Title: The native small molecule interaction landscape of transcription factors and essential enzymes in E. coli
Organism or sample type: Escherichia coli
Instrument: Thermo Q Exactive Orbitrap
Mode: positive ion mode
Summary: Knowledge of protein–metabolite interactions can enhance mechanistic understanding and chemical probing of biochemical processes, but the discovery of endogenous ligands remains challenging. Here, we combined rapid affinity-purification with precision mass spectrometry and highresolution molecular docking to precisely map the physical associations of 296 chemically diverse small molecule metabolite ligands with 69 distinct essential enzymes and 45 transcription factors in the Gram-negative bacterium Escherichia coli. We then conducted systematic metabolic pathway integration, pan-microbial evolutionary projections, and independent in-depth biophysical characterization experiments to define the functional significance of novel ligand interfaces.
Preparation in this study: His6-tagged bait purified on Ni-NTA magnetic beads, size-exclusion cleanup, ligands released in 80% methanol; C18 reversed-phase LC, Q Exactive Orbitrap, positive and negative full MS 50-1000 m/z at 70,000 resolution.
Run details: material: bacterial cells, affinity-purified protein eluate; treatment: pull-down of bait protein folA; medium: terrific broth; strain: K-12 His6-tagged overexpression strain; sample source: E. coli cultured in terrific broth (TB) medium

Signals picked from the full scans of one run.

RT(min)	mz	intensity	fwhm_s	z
8.39	1399.930	5.2e5	6	-
8.41	1000.683	1.2e8	6	1
8.41	956.657	1.1e8	6	1
8.41	1044.709	1.1e8	6	1
8.41	1088.735	9.4e7	6	1
8.41	912.630	8.6e7	6	1
8.41	1132.761	7.1e7	6	1
8.41	868.604	5.2e7	6	1
8.41	1176.787	4.8e7	6	1
8.41	1220.813	3.2e7	6	1
8.41	1264.839	2.2e7	6	1
8.41	972.649	2.1e7	6	1
8.41	824.577	2.0e7	5	1
8.41	1060.702	2.0e7	7	1
8.41	1104.728	1.7e7	7	1
8.41	1148.754	1.2e7	7	1
8.41	884.598	9.3e6	6	1
8.41	1192.781	9.0e6	7	1
8.41	840.572	3.8e6	6	1
8.41	969.724	1.1e6	7	1
8.41	1145.827	7.4e5	7	-
8.43	1016.676	2.1e7	7	1
8.43	928.624	1.6e7	6	1
8.43	1013.750	1.4e6	6	1
8.43	1029.745	1.2e6	8	1
8.43	1073.771	1.2e6	8	1
8.43	1057.775	1.1e6	7	1
8.43	1101.802	9.8e5	7	1
8.43	985.719	9.7e5	7	1
8.43	1056.707	4.9e5	5	-
8.43	1189.854	4.0e5	6	-
8.43	982.701	4.0e5	6	-
8.43	1100.735	3.7e5	5	-
8.45	894.648	2.5e6	6	1
8.45	938.674	1.1e6	6	1
8.45	1366.906	1.1e6	6	-
8.45	1118.800	6.4e5	14	-
8.45	1410.932	6.1e5	5	1
8.45	1012.683	5.1e5	5	-
8.45	968.656	4.4e5	5	-
8.45	924.628	3.8e5	6	-
8.45	954.672	2.6e5	5	-
8.47	1190.802	7.9e6	6	-
8.47	850.623	6.1e6	6	1
8.47	1234.828	5.4e6	6	-
8.47	838.593	3.0e6	6	1
8.47	1278.854	2.9e6	7	-
8.47	1322.880	1.8e6	7	-
8.47	794.565	6.3e5	6	-
8.48	1014.698	2.4e7	6	1
8.48	1058.724	2.2e7	6	1
8.48	970.672	2.2e7	6	1
8.48	1102.750	1.8e7	6	1
8.48	926.645	1.7e7	6	1
8.48	806.596	1.5e7	5	1
8.48	1146.776	1.2e7	6	1
8.48	1030.692	9.1e6	5	1
8.48	882.619	8.8e6	6	1
8.48	1074.718	8.7e6	5	1
8.48	986.666	8.0e6	5	1
8.48	1118.744	7.4e6	5	1
8.48	942.640	5.9e6	5	1
8.48	1162.770	5.4e6	5	1
8.48	1206.796	3.8e6	5	1
8.48	898.614	3.0e6	5	1
8.48	1250.822	3.0e6	6	1
8.48	866.617	2.1e6	7	1
8.48	1294.848	1.4e6	6	1
8.48	1338.873	9.1e5	6	-
8.48	1043.760	6.7e5	5	-
8.48	910.643	6.5e5	9	1
8.48	1175.837	4.0e5	7	-
8.48	1382.901	3.9e5	13	-
8.48	1131.813	3.3e5	5	-
8.50	762.570	2.6e7	5	1
8.50	778.565	1.3e7	7	1
8.50	822.591	6.3e6	8	1
8.50	704.529	2.6e6	6	1
8.50	1192.835	1.9e6	5	-
8.50	1148.809	1.9e6	3	-
8.50	748.555	1.7e6	5	1
8.50	1280.892	1.3e6	3	-
8.50	118.087	8.8e5	9	-
8.50	1204.817	6.3e5	5	-
8.52	718.544	3.6e7	6	1
8.52	734.539	1.9e7	7	1
8.52	1116.766	1.4e6	6	-
8.52	1028.714	1.3e6	6	-
8.52	1072.739	1.2e6	6	-
8.52	984.687	1.1e6	7	1
8.52	940.660	1.0e6	6	1
8.52	1160.793	9.5e5	5	-
8.52	223.254	9.0e5	34	-
8.52	896.635	6.5e5	3	-
8.52	1061.761	3.3e5	6	-
8.52	487.405	2.6e5	7	-
8.54	265.248	3.8e7	16	-
8.54	674.518	3.7e7	7	1
8.54	690.513	2.1e7	7	1
8.54	660.503	2.5e6	6	1
8.54	1205.848	8.2e5	6	1
8.56	630.492	3.3e7	6	1
8.56	646.487	2.1e7	6	1
8.56	602.461	1.1e7	6	1
8.56	616.477	2.4e6	7	1
8.56	595.380	1.4e6	7	1
8.56	235.331	1.1e6	19	-
8.56	301.214	1.1e6	22	-
8.56	639.406	1.0e6	8	1
8.56	1265.869	7.0e5	12	-
8.56	1162.828	6.7e5	14	-
8.56	1090.768	6.6e5	6	-
8.56	683.432	5.9e5	8	-
8.58	586.466	1.3e7	6	1
8.58	558.435	5.2e6	6	1
8.58	567.328	4.6e6	6	-
8.58	611.354	4.0e6	5	1
8.58	572.451	2.7e6	6	1
8.58	507.328	2.5e6	5	-
8.58	514.409	2.5e6	6	-
8.58	551.354	1.9e6	5	1
8.58	463.302	1.9e6	3	-
8.58	655.380	1.9e6	5	1
8.58	542.440	1.8e6	6	-
8.58	528.425	1.5e6	5	-
8.58	479.276	1.4e6	3	-
8.58	1177.818	1.0e6	8	1
8.58	699.406	9.6e5	12	-
8.58	1133.793	9.0e5	10	1
8.58	470.383	6.6e5	6	-
8.58	333.204	4.6e5	23	-
8.58	1267.876	3.3e5	7	-
8.58	484.398	3.2e5	5	-
8.60	118.093	3.4e5	10	-
8.62	864.638	6.3e5	9	-
8.62	880.632	5.4e5	12	1
8.62	1046.744	3.2e5	7	-
8.64	118.088	2.0e6	12	-
8.64	820.612	1.1e6	10	1
8.64	240.221	2.6e5	15	-
8.66	285.289	4.4e6	7	1
8.66	776.586	2.3e6	9	1
8.66	792.581	1.9e6	10	1
8.66	118.155	1.5e6	9	-
8.66	836.607	1.2e6	9	-
8.68	733.563	1.5e6	10	-
8.68	749.558	9.9e5	10	1
8.68	609.396	3.3e5	8	-
8.68	690.540	3.2e5	9	-
8.68	697.448	2.7e5	7	-
8.68	865.641	2.6e5	8	-
8.70	688.534	3.6e6	10	-
8.70	269.185	3.5e5	30	-
8.72	644.508	2.8e6	10	-
8.72	317.209	1.1e6	31	-
8.72	625.370	1.0e6	8	-
8.72	661.506	8.5e5	9	-
8.72	837.609	5.6e5	9	-
8.74	732.560	3.3e6	10	-
8.74	748.555	2.5e6	10	-
8.74	704.529	2.5e6	10	1
8.74	600.482	1.1e6	9	1
8.74	669.395	1.0e6	8	-
8.74	537.317	8.2e5	7	-
8.74	565.369	5.0e5	7	-
8.74	521.344	4.5e5	9	-
8.74	653.421	4.5e5	9	-
8.74	734.567	4.2e5	8	-
8.74	166.086	3.6e5	23	-
8.74	405.277	3.5e5	31	-
8.78	660.503	2.0e6	9	-
8.78	689.537	1.4e6	10	-
8.78	645.511	1.1e6	10	-
8.78	516.315	4.5e5	22	-
8.79	118.157	2.0e6	17	-
8.79	581.343	8.5e5	8	-
8.79	172.132	3.6e5	12	-
8.79	118.225	2.7e5	17	-
8.87	738.423	5.1e6	5	1
8.87	754.418	3.6e6	5	-
8.87	234.853	2.6e5	7	-
8.89	118.159	9.9e5	8	-
8.91	118.089	1.4e6	8	-
8.93	118.095	3.9e5	16	-
8.95	562.431	8.3e5	13	-
8.97	532.421	3.0e5	8	-
8.99	118.088	2.1e6	12	-
9.05	576.447	4.4e5	46	-
9.06	118.157	2.0e6	15	-
9.06	117.986	3.5e5	73	-
9.08	258.217	3.9e5	38	-
9.08	121.130	3.2e5	13	-
9.08	118.020	2.9e5	21	-
9.14	1362.947	6.7e5	12	1
9.14	1406.969	5.9e5	15	1
9.14	501.406	5.1e5	23	-
9.14	1480.056	5.0e5	13	-
9.14	161.136	4.0e5	19	-
9.14	194.117	3.3e5	45	-
9.14	1377.090	2.9e5	34	-
9.18	471.410	3.0e5	8	-
9.20	1274.894	9.7e5	12	1
9.20	1346.951	5.2e5	14	-
9.20	1302.927	4.9e5	14	-
9.20	1450.997	2.6e5	12	-
9.22	1170.848	9.9e5	7	1
9.22	1318.920	9.0e5	10	1
9.22	1230.867	7.4e5	14	1
9.22	1142.816	7.4e5	14	1
9.22	1436.033	7.2e5	12	1
9.22	1258.900	6.4e5	14	1
9.22	1392.006	6.2e5	14	1
9.22	1348.983	5.4e5	13	-
9.22	1187.845	4.9e5	16	-
9.22	1481.062	3.9e5	14	-
9.24	1126.822	5.0e5	15	1
9.26	1214.875	6.5e5	12	1
9.28	1098.790	4.5e5	12	1
9.28	1082.795	3.7e5	14	1
9.30	118.156	1.9e6	17	-
9.30	1186.842	7.8e5	15	-
9.30	1303.947	5.6e5	13	-
9.30	1260.931	4.9e5	17	-
9.32	118.091	5.0e5	7	-
9.32	471.410	2.9e5	7	-
9.32	118.225	2.7e5	35	-
9.33	1038.770	3.2e5	14	-
9.35	118.088	2.0e6	22	-
9.37	156.078	2.4e6	9	-
9.37	150.127	8.4e5	23	-
9.37	128.143	2.6e5	12	-
9.39	140.104	2.3e6	7	-
9.39	257.218	9.2e5	14	-
9.39	178.158	5.4e5	17	-
9.39	285.172	2.6e5	9	-
9.51	405.277	2.5e5	14	-
9.57	156.078	1.9e6	10	-
9.57	166.086	3.6e5	34	-
9.58	238.245	7.8e5	74	-
9.58	118.020	2.9e5	18	-
9.64	249.253	2.6e5	8	-
9.68	118.157	1.8e6	21	-
9.68	235.331	1.2e6	12	-
9.70	313.320	1.1e6	12	-
9.85	222.148	2.5e5	9	-
9.87	118.150	3.5e5	7	-
9.89	118.157	1.9e6	13	-
